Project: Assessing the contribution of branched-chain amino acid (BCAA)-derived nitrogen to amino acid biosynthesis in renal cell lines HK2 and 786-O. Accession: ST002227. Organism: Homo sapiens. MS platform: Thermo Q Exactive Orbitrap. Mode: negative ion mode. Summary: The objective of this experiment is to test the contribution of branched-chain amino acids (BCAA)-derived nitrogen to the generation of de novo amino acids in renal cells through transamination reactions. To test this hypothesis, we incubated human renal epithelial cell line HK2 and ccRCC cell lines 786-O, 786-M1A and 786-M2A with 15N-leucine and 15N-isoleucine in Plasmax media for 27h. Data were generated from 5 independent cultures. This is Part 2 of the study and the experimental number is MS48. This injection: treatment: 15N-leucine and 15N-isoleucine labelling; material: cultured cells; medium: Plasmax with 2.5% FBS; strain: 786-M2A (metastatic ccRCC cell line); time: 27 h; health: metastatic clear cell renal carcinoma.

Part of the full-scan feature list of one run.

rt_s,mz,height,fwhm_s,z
10,125.900,1.7e5,8,-
11,156.943,1.1e5,76,-
11,154.942,6.6e4,49,-
14,157.123,9.8e5,18,-
15,107.934,3.4e5,28,-
22,76.970,1.5e5,21,-
27,105.936,7.2e5,37,-
27,123.902,5.9e5,60,-
28,146.965,8.3e5,13,-
29,78.919,1.1e5,7,-
29,158.851,5.6e4,74,-
35,157.123,9.5e5,9,-
36,78.919,1.0e5,8,-
37,76.970,1.8e5,12,-
38,146.965,7.6e5,8,-
42,144.975,3.5e5,8,-
46,146.965,7.8e5,20,-
46,121.029,6.3e5,10,-
46,138.019,5.3e5,8,-
46,144.975,3.7e5,18,-
49,249.781,8.4e4,73,-
50,96.977,1.8e5,44,-
51,76.970,1.9e5,22,-
51,116.934,1.3e5,51,-
57,205.832,2.5e5,76,-
58,214.832,2.4e5,83,-
61,138.019,4.8e5,9,-
61,251.779,5.6e4,30,-
62,180.066,5.4e4,32,-
63,157.123,9.6e5,10,-
66,138.019,5.0e5,7,1
66,76.970,1.7e5,9,-
67,123.902,5.6e5,7,-
68,103.999,4.3e5,53,-
68,160.849,6.8e4,27,-
71,258.781,5.6e4,27,-
74,212.834,2.3e5,83,-
74,222.764,8.8e4,27,-
75,157.123,9.4e5,12,-
75,203.834,2.2e5,78,-
76,196.866,3.1e5,110,-
76,207.829,9.8e4,78,-
77,224.762,7.1e4,28,-
79,80.917,1.3e5,30,-
79,78.919,1.3e5,28,-
79,216.830,9.9e4,31,-
79,117.928,8.9e4,26,-
80,194.868,3.4e5,112,-
80,273.126,1.4e5,8,-
81,647.247,3.6e5,5,-
81,465.303,1.6e5,8,-
81,745.502,1.4e5,9,-
81,321.210,8.8e4,9,-
83,339.199,6.3e5,8,1
83,489.276,2.9e5,8,1
83,337.205,2.9e5,9,1
83,661.438,2.0e5,8,1
83,534.261,9.7e4,9,-
83,507.368,8.2e4,10,-
83,628.324,7.7e4,10,-
83,462.204,6.9e4,5,-
83,458.256,6.8e4,5,-
83,660.313,6.3e4,9,-
83,118.323,6.2e4,5,-
83,644.318,6.0e4,9,-
84,421.226,5.3e5,8,1
84,433.139,3.5e5,9,1
84,353.200,3.4e5,8,1
84,397.226,1.9e5,10,1
84,381.231,1.8e5,9,-
84,511.354,1.5e5,5,-
84,441.252,1.0e5,10,-
84,309.279,8.0e4,6,-
84,703.406,7.7e4,9,-
84,614.308,7.6e4,6,-
84,425.257,7.4e4,9,-
84,469.308,7.3e4,5,-
84,732.481,6.4e4,5,-
84,485.278,5.8e4,6,-
85,748.527,8.6e5,13,1
85,297.152,8.3e5,8,1
85,746.512,7.3e5,12,1
85,716.523,3.2e5,13,1
85,297.046,2.0e5,141,1
85,720.496,1.9e5,12,1
85,143.915,1.7e5,40,-
85,509.287,1.5e5,10,-
85,166.040,1.4e5,21,-
85,449.135,1.2e5,12,-
85,718.416,1.1e5,9,-
85,241.056,1.0e5,15,-
85,279.232,9.6e4,10,-
85,305.248,8.6e4,8,-
85,303.232,8.2e4,12,-
85,327.232,7.9e4,8,-
85,329.233,7.8e4,9,-
85,285.206,7.7e4,14,-
85,225.222,7.1e4,5,-
85,691.398,7.0e4,5,-
85,449.253,6.3e4,9,-
86,742.538,8.3e5,13,1
86,269.131,7.7e5,6,1
86,722.512,7.2e5,13,1
86,313.078,5.4e5,10,-
86,125.900,5.2e5,37,-
86,241.217,4.4e5,10,1
86,653.405,3.9e5,9,1
86,269.248,3.3e5,9,1
86,714.507,3.0e5,12,1
86,687.410,2.9e5,9,1
86,671.416,2.8e5,9,1
86,253.217,2.3e5,9,-
86,740.523,1.8e5,13,1
86,297.243,1.7e5,10,-
86,299.258,1.6e5,10,-
86,141.923,1.5e5,18,-
86,257.175,1.4e5,10,-
86,240.058,1.3e5,14,-
86,373.044,1.2e5,11,-
86,312.075,1.1e5,9,-
86,341.187,1.1e5,8,-
86,685.395,1.0e5,8,-
86,314.077,1.0e5,9,-
86,728.523,1.0e5,13,-
86,738.505,1.0e5,10,-
86,267.232,9.9e4,6,-
86,325.156,9.8e4,8,-
86,669.399,9.4e4,9,-
86,305.188,9.1e4,6,-
86,521.310,8.6e4,9,-
86,345.228,8.5e4,9,-
86,357.183,8.3e4,6,-
86,337.053,8.2e4,9,-
86,315.075,8.0e4,10,-
86,149.009,7.2e4,22,-
86,199.133,6.8e4,35,-
86,291.200,6.5e4,8,-
86,329.248,6.2e4,6,-
86,354.247,6.1e4,6,-
86,248.079,6.1e4,10,-
86,225.795,5.9e4,9,-
86,301.201,5.7e4,6,-
86,389.254,5.3e4,6,-
88,277.144,8.6e5,9,1
88,404.149,8.4e5,12,1
88,209.085,5.9e5,8,-
88,250.144,4.1e5,29,1
88,599.358,4.1e5,12,1
88,132.867,4.0e5,27,-
88,744.553,3.2e5,14,1
88,251.165,2.4e5,69,-
88,700.527,2.0e5,13,1
88,295.154,1.9e5,9,-
88,291.079,1.8e5,9,-
88,284.222,1.6e5,8,-
88,271.227,1.5e5,9,-
88,402.133,1.5e5,13,-
88,239.129,1.4e5,15,-
88,99.926,1.4e5,22,-
88,726.543,1.3e5,13,1
88,420.145,1.2e5,10,-
88,283.146,1.1e5,8,-
88,287.105,1.1e5,8,-
88,313.238,9.6e4,9,-
88,225.071,8.9e4,5,-
88,635.479,8.6e4,9,-
88,311.150,8.5e4,12,-
88,379.154,8.3e4,10,-
88,495.259,8.0e4,7,-
88,363.159,7.8e4,5,-
88,447.063,7.6e4,5,-
88,328.231,7.4e4,6,-
88,221.800,7.3e4,35,-
88,728.557,7.0e4,14,-
88,364.151,6.7e4,5,-
88,698.512,6.5e4,10,-
88,451.150,6.4e4,22,-
88,323.149,6.2e4,9,-
88,373.165,6.1e4,8,-
88,549.306,6.0e4,6,-
88,447.090,5.6e4,8,-
88,451.270,5.3e4,6,-
89,309.171,8.2e5,13,1
89,199.170,6.8e5,11,1
89,277.180,4.1e5,9,1
89,365.139,2.5e5,9,1
89,699.495,2.4e5,15,1
89,134.865,2.3e5,28,-
89,673.480,2.1e5,14,1
89,349.144,2.0e5,10,1
89,671.464,1.8e5,15,1
89,249.149,1.8e5,30,-
89,244.137,1.7e5,6,-
89,236.105,1.7e5,9,-
89,307.155,1.6e5,12,-
89,645.449,1.6e5,10,1
89,577.356,1.4e5,9,-
89,279.160,1.3e5,14,-
89,285.134,1.2e5,10,-
89,558.319,1.0e5,9,-
